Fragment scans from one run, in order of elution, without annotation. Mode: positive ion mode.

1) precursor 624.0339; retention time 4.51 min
strong [>50%]: [622.029]
medium [10-50%]: [540.004]
weak [<10%]: [393.969; 413.975; 415.970; 455.985; 475.993; 477.988; 558.016; 624.031]

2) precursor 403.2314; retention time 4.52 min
strong [>50%]: [120.080; 129.105; 173.128]
medium [10-50%]: [110.070; 127.086; 128.105; 130.101; 136.061; 136.074; 147.107; 155.079; 177.100; 183.114; 213.085; 214.109; 231.152; 241.090; 244.162; 247.931; 256.145; 269.104; 301.186]

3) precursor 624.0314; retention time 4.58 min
strong [>50%]: [622.029]
medium [10-50%]: [540.005]
weak [<10%]: [393.970; 413.975; 455.986; 475.992; 477.988; 558.015; 624.033]

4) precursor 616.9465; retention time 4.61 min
strong [>50%]: [129.101; 136.075; 219.080; 540.002]
medium [10-50%]: [110.071; 120.078; 130.053; 148.061; 171.073; 187.105; 197.132; 201.118; 213.085; 226.150; 229.118; 240.131; 259.091; 266.114; 278.116; 331.953; 424.197; 455.993]

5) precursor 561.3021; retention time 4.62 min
strong [>50%]: [110.070; 129.101]
medium [10-50%]: [104.053; 130.064; 136.073; 146.060; 157.097; 173.127; 193.111; 205.092; 213.084; 215.106; 226.154; 228.135; 255.117; 257.139; 268.175; 312.151; 394.245; 441.206; 516.292; 551.753]

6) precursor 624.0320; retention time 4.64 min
strong [>50%]: [622.029]
medium [10-50%]: [540.005]
weak [<10%]: [393.969; 413.975; 455.986; 475.992; 477.987; 558.015; 624.031]

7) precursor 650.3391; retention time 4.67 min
strong [>50%]: [129.100; 187.108]
medium [10-50%]: [104.054; 110.071; 130.105; 141.100; 159.092; 183.112; 183.148; 185.090; 198.082; 213.088; 215.103; 226.154; 246.120; 268.110; 272.167; 300.165; 414.178; 430.223; 631.308; 641.309]

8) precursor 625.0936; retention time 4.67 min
strong [>50%]: [622.029]
medium [10-50%]: [540.004; 623.032]
weak [<10%]: [129.102; 289.942; 331.953; 351.958; 393.970; 413.975; 415.968; 455.987; 457.981; 475.991; 477.988; 541.006; 558.015]

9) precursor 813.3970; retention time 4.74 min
strong [>50%]: [216.098; 344.154]
medium [10-50%]: [105.066; 110.071; 129.064; 129.103; 156.076; 181.062; 183.149; 185.092; 213.086; 233.126; 240.096; 256.143; 275.127; 284.132; 293.135; 324.120; 327.129; 450.208; 605.280; 606.281]

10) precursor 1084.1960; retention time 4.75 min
strong [>50%]: [216.098; 344.156]
medium [10-50%]: [110.072; 156.075; 188.103; 198.082; 199.074; 204.086; 209.092; 217.099; 218.104; 233.127; 267.105; 284.124; 326.139; 327.135; 341.202; 343.191; 548.254; 605.283; 1006.161; 1084.188]

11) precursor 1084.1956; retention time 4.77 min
strong [>50%]: [216.098; 344.156]
medium [10-50%]: [101.070; 156.077; 181.060; 188.103; 213.086; 217.100; 233.122; 257.121; 316.160; 327.127; 380.169; 548.258; 605.280; 627.272; 693.827; 694.329; 1006.820; 1084.202]
weak [<10%]: [199.072; 694.831]

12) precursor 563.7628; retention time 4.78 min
strong [>50%]: [136.073; 237.123]
medium [10-50%]: [110.069; 120.079; 129.103; 137.077; 166.060; 187.107; 192.101; 201.123; 213.089; 235.116; 238.127; 283.156; 285.136; 286.137; 312.172; 326.145; 345.138; 467.186; 497.217; 498.217]

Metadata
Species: Homo sapiens
MS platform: maXis
Material: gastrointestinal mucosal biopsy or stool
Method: aqueous extract, maXis
Dataset: Human dataset
Tags: Human, Gastrointestinal tract
